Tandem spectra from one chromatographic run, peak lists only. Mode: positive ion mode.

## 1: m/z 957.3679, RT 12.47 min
m/z (Th): 135.0807 337.2544 398.2404 405.0580 406.0626 575.2981 576.2162 576.3015 577.2991
I(rel): 2 1 1 31 6 100 1 35 3

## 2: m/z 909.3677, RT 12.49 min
m/z (Th): 115.0758 135.0808 173.0965 191.1070 209.1182 405.0578 406.0609 527.2981 528.3012 529.3054
I(rel): 2 6 4 1 2 45 10 100 32 3

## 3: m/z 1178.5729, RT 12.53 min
m/z (Th): 119.0734 134.0969 135.1003 180.1028 216.1382 234.1488 244.1331 262.1435 263.1464 395.2331 396.2354 811.3539
I(rel): 2 100 7 1 7 3 11 14 2 12 3 1

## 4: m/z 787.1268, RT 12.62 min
m/z (Th): 184.0737 389.0631 405.0580 406.0614 407.0636
I(rel): 11 1 100 22 3

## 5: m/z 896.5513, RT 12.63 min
m/z (Th): 76.0404 135.0806 158.0813 173.0959 199.1489 209.1169 209.1342 213.1638 227.1430 227.1785 281.1744 319.2424 320.2457 337.2530 338.2568 389.0620 405.0587 406.0611 412.2843 413.2854 495.2358 531.2101
I(rel): 20 12 16 5 9 11 20 9 18 5 5 41 11 88 22 16 34 5 100 22 22 13

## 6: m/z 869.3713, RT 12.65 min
m/z (Th): 95.0867 115.0755 117.0547 135.0811 156.1301 173.0964 184.0736 227.0842 405.0582 406.0609 410.7733 413.2088 413.2656 414.2703 487.3034 488.3057 489.3100 756.3740 834.6924
I(rel): 1 1 1 2 1 2 6 1 100 20 1 2 44 12 93 31 2 1 1

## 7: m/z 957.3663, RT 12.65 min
m/z (Th): 405.0580 406.0613 575.2982 576.3011 577.3065
I(rel): 22 5 100 38 4

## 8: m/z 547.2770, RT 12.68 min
m/z (Th): 73.0293 89.0606 90.0922 100.1130 115.0758 121.0653 134.0967 135.0810 159.1173 165.0546 180.0657 196.0608 246.1493 256.0822 268.1309 269.1344 286.1414 378.1705 386.1936 387.1969 388.2009 547.2755
I(rel): 2 2 2 2 2 3 3 1 2 4 11 3 3 2 16 3 5 3 100 25 2 3

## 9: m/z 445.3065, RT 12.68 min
m/z (Th): 89.0604 100.1128 105.0704 151.0758 213.1278 237.1279 241.1218 243.1856 244.1884 255.1380 255.1844 271.1803 283.1330 355.2618 367.0452 405.0579 406.0616 409.2848 410.2887 427.2953 428.2988 445.3060
I(rel): 3 3 3 4 4 3 4 20 4 16 6 3 12 4 3 100 22 15 5 47 13 59

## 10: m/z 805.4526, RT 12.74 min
m/z (Th): 57.0345 57.0710 71.0866 81.0706 85.1020 93.0706 120.9667 135.0808 136.0843 147.0807 164.0088 173.0965 184.0732 191.1070 209.1174 210.1216 263.1647 281.1751 325.1802 326.1809 457.2366 493.2580
I(rel): 5 5 9 4 5 3 5 100 10 4 8 23 6 14 48 7 4 10 32 7 4 16

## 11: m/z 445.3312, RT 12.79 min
m/z (Th): 89.0606 100.1130 105.0702 127.0758 145.1012 151.0759 213.1281 237.1274 241.1225 243.1859 244.1891 255.1381 255.1832 283.1328 309.2579 355.2628 405.0580 406.0612 409.2849 410.2894 427.2952 428.2978
I(rel): 4 4 3 18 4 4 4 3 6 17 3 13 3 15 8 4 100 23 14 4 57 18

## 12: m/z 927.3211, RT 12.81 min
m/z (Th): 405.0581 406.0614 407.0623 545.2510 546.2546 547.2573 559.3237
I(rel): 100 23 2 52 21 2 2

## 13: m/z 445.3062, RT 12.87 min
m/z (Th): 73.0293 89.0607 100.1129 101.0603 105.0709 127.0761 151.0756 161.0960 213.1284 227.1433 237.1269 241.1222 243.1858 255.1382 256.1410 283.1330 405.0582 406.0616 409.2854 427.2952 428.2985 445.3034
I(rel): 2 4 6 2 3 3 4 2 4 2 3 4 7 12 2 10 100 19 6 30 8 23

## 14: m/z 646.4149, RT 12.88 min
m/z (Th): 73.0658 89.0606 90.0923 100.1128 101.0608 135.0815 173.0968 470.2902 478.2291 486.3321 504.3428 529.3735 530.3762 557.3677 575.3785 576.3812 577.3826 584.3931 585.3956 586.3984 644.4135 646.4151
I(rel): 1 1 1 7 1 1 1 1 3 1 3 4 1 1 22 7 1 4 3 1 3 100

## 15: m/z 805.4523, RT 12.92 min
m/z (Th): 57.0710 71.0865 73.0658 85.1020 107.0499 133.0651 135.0809 136.0844 147.0806 161.0963 173.0965 184.0736 191.1072 209.1176 210.1210 263.1646 281.1750 325.1803 326.1834 457.2361 493.2583 494.2620
I(rel): 2 3 5 2 3 3 100 9 5 3 20 3 14 50 6 3 10 28 7 4 14 5

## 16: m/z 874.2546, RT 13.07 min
m/z (Th): 100.1127 101.0604 311.0551 312.0585 313.0706 314.0733 329.0655 339.0500 340.0535 357.0604 358.0631 383.1125 384.1151 411.1072 412.1106 413.1143
I(rel): 2 3 100 17 8 2 5 36 7 5 1 10 2 68 16 1

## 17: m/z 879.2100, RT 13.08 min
m/z (Th): 117.0551 135.0810 173.0964 311.0542 312.0591 313.0610 333.0370 334.0401 335.0518 351.0475 352.0511 361.0319 362.0338 379.0425 380.0458 405.0970 411.1072 433.0895 434.0926 451.0999 452.1033 453.1080
I(rel): 4 4 3 4 2 2 35 7 3 23 5 12 3 34 6 5 2 26 6 100 23 3

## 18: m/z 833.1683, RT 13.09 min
m/z (Th): 86.0608 135.0810 184.0737 206.0194 405.0581 406.0616 407.0658
I(rel): 11 2 2 2 100 23 2

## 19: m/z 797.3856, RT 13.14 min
m/z (Th): 81.0708 95.0863 135.0810 655.5646 657.5781 737.3661 797.3863
I(rel): 1 1 1 1 2 1 100

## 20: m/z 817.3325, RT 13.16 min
m/z (Th): 57.0710 60.0820 71.0868 85.1023 86.0611 86.0973 89.0608 101.0607 117.0554 135.0807 173.0968 184.0737 185.0773 209.1178 229.0815 325.1823 341.3048 389.0621 390.0663 781.3526 782.3582 817.3316
I(rel): 3 1 3 1 3 5 4 3 3 6 2 100 6 1 1 1 1 12 1 7 3 33

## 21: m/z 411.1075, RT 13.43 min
m/z (Th): 59.0502 95.0866 100.1130 101.0605 105.0706 115.0756 143.1065 311.0552 312.0586 313.0695 339.0492 339.0868 340.0901 409.2927 411.1112
I(rel): 3 2 4 3 8 3 1 100 19 7 5 11 3 14 7

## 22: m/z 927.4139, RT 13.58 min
m/z (Th): 73.0291 81.1110 122.0414 135.0807 164.0937 214.0874 322.3993 343.7961 401.8149 405.0561 438.2312 461.3086 485.3236 486.3285 545.3453 546.3485 547.3498 561.2438 737.9758 856.6344 925.4420 927.4201
I(rel): 1 1 2 3 1 1 1 1 1 2 1 1 51 15 100 30 2 1 1 1 2 5

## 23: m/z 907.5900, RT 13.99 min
m/z (Th): 443.2403 444.2433 487.3393 488.3428 489.3464 846.4238
I(rel): 25 6 100 29 3 1

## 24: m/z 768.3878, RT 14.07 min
m/z (Th): 71.0866 81.0707 95.0863 119.0860 135.0809 136.0842 164.0082 173.0964 191.1070 209.1175 227.0833 228.0868 229.0805 281.1744 325.1799 326.1833 341.3052 493.2582 511.2242 512.2291 513.2264 627.5350
I(rel): 4 4 5 3 100 8 4 12 9 26 72 8 14 6 20 4 11 10 14 6 4 5

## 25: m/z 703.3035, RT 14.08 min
m/z (Th): 57.0711 69.0709 71.0865 81.0708 83.0865 95.0863 107.0499 135.0809 136.0841 173.0963 174.0994 183.0579 191.1073 227.0834 228.0864 229.0803 233.1168 313.2735 325.1805 339.2895 457.2379 511.2269
I(rel): 3 3 3 3 3 3 4 100 6 24 3 2 4 39 4 8 6 5 6 9 8 3

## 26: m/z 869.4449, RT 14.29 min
m/z (Th): 87.0449 117.0553 118.1595 121.0661 135.0815 173.0975 184.0735 191.1068 209.1172 227.0859 305.8499 405.0580 406.0616 407.0673 487.3409 488.3465 779.3708 780.3792 809.4226 849.4941 867.3922 869.4426
I(rel): 2 1 1 1 4 2 12 1 2 1 1 99 23 1 8 1 2 2 2 1 1 100

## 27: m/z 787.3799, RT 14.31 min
m/z (Th): 57.0347 57.0711 60.0820 71.0866 85.1023 86.0609 86.0972 87.0451 89.0607 105.0709 125.0006 135.0809 173.0968 184.0737 405.0590 406.0628 487.3403 787.3813
I(rel): 1 3 1 4 3 4 4 1 3 1 1 4 1 97 3 1 1 100

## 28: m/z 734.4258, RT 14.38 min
m/z (Th): 57.0711 86.0972 89.0605 107.0497 133.0865 135.0809 136.0845 147.0806 173.0964 184.0737 185.0767 191.1067 209.1176 210.1206 265.1799 266.1834 325.1799 326.1827 327.1934 493.2585 494.2626 549.3159
I(rel): 1 2 3 3 1 100 11 1 11 57 3 6 63 8 23 4 31 7 1 22 7 2

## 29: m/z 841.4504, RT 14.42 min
m/z (Th): 71.0867 73.0658 86.0609 86.0973 89.0605 117.0555 120.9670 121.0655 135.0810 135.1185 161.2012 173.0960 184.0737 209.1167 264.2707 660.8068 779.3804 780.3848 804.7894 834.9352 839.3978 841.4409
I(rel): 1 1 1 1 1 2 1 2 2 1 1 1 49 1 1 1 5 4 1 1 71 100

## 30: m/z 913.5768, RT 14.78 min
m/z (Th): 357.2793 358.2843 397.2697 419.2531 420.2566 457.2938 479.2745 480.2785
I(rel): 11 1 2 100 25 4 48 13

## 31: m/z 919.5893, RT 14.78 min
m/z (Th): 397.2715 398.2748 399.2780 427.2821 457.2923 458.2961 459.2978 483.2943 485.2895 486.2903 487.3022
I(rel): 100 26 2 2 62 16 1 1 8 3 7

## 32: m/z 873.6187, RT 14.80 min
m/z (Th): 76.0402 89.0606 184.0730 213.1640 227.1431 319.2420 337.2533 338.2563 355.2638 356.2664 357.2781 358.2816 359.2849 373.2744 397.2694 412.2845 413.2877 414.2929 430.2916 457.2922 766.5323 784.5437
I(rel): 3 3 2 2 3 13 43 8 13 3 2 8 2 2 3 100 34 3 5 2 3 3

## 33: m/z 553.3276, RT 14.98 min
m/z (Th): 57.0710 71.0865 85.1020 89.0606 90.0922 105.0704 117.0552 134.0970 135.1002 218.1542 219.1574 246.1489 247.1524 353.2474
I(rel): 1 1 1 3 1 1 2 100 10 21 3 20 3 1

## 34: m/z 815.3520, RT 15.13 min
m/z (Th): 57.0710 71.0866 73.0656 85.1020 86.0973 89.0606 120.9664 125.0003 135.0809 136.0840 164.0084 184.0738 185.0775 229.0805 309.2790 353.2475 355.2635 673.5165 743.5217 779.3768 780.3751 815.3530
I(rel): 2 3 1 2 5 4 1 2 3 1 1 100 3 1 1 2 2 1 1 6 2 29

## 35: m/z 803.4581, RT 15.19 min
m/z (Th): 57.0346 57.0710 71.0866 85.1020 89.0606 105.0707 120.9666 134.0969 135.1003 145.9980 164.0084 184.0737 218.1542 219.1574 244.1333 245.1364 246.1489 247.1520 346.2017 641.5856 663.5692 761.5496
I(rel): 1 5 7 4 2 2 8 100 9 2 10 6 27 4 12 2 43 7 4 3 4 3

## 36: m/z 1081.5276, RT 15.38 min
m/z (Th): 117.0552 119.9789 135.0809 364.9704 392.2435 463.4691 1081.5281
I(rel): 1 1 1 1 1 1 100

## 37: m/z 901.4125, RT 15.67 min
m/z (Th): 135.0811 227.0835 389.0632 390.0671 391.0717 535.3397 536.3436
I(rel): 2 2 100 25 2 21 8

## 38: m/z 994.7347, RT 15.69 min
m/z (Th): 105.0706 106.0740 159.1170 213.1635 227.1790 245.1538 319.2419 337.2529 338.2561 349.2166 355.2636 411.3259 412.3290 413.3323 429.3369 430.3390 459.3258 460.3291 461.3352 477.3362 478.3403 535.3394
I(rel): 33 2 2 3 2 2 5 21 5 3 6 52 16 2 17 6 100 33 3 25 9 2

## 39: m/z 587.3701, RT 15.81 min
m/z (Th): 59.0502 87.0450 89.0604 100.1128 243.1854 255.1859 271.1808 371.2344 409.2850 410.2881 427.2956 428.2989 429.3031 469.3064 470.3078 481.3419 499.3516 500.3542 515.3120 516.3152 527.3355 587.3676
I(rel): 1 2 3 1 5 2 3 1 35 10 100 31 3 5 2 2 4 1 10 4 4 18

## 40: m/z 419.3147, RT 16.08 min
m/z (Th): 57.0710 69.0708 71.0866 72.0899 83.0864 85.1020 86.1052 87.0449 89.0603 95.0861 100.1129 105.0706 109.1017 121.1018 149.0235 150.0269 167.0340 171.1382 259.1811 365.0646 376.2592 377.2593
I(rel): 32 2 85 5 2 50 3 4 4 2 2 2 2 1 100 8 5 5 2 2 34 4

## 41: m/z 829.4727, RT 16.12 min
m/z (Th): 74.0610 86.0608 91.0559 134.0968 135.1003 180.1020 216.1386 234.1489 235.1527 244.1332 245.1366 262.1438 263.1470 264.2686 280.1542 362.1961 363.1995 395.2328 441.2379 523.2803 524.2828 623.3335
I(rel): 2 2 2 62 6 2 5 19 3 100 19 59 11 7 4 15 4 2 2 4 2 2

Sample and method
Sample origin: Fusarium fujikuroi
Instrument: Q Exactive
Medium: low-nitrogen ICI medium (6 mM NH4NO3)
Material: culture extract
Treatment: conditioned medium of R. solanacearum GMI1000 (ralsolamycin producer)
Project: Fusarium
Accession: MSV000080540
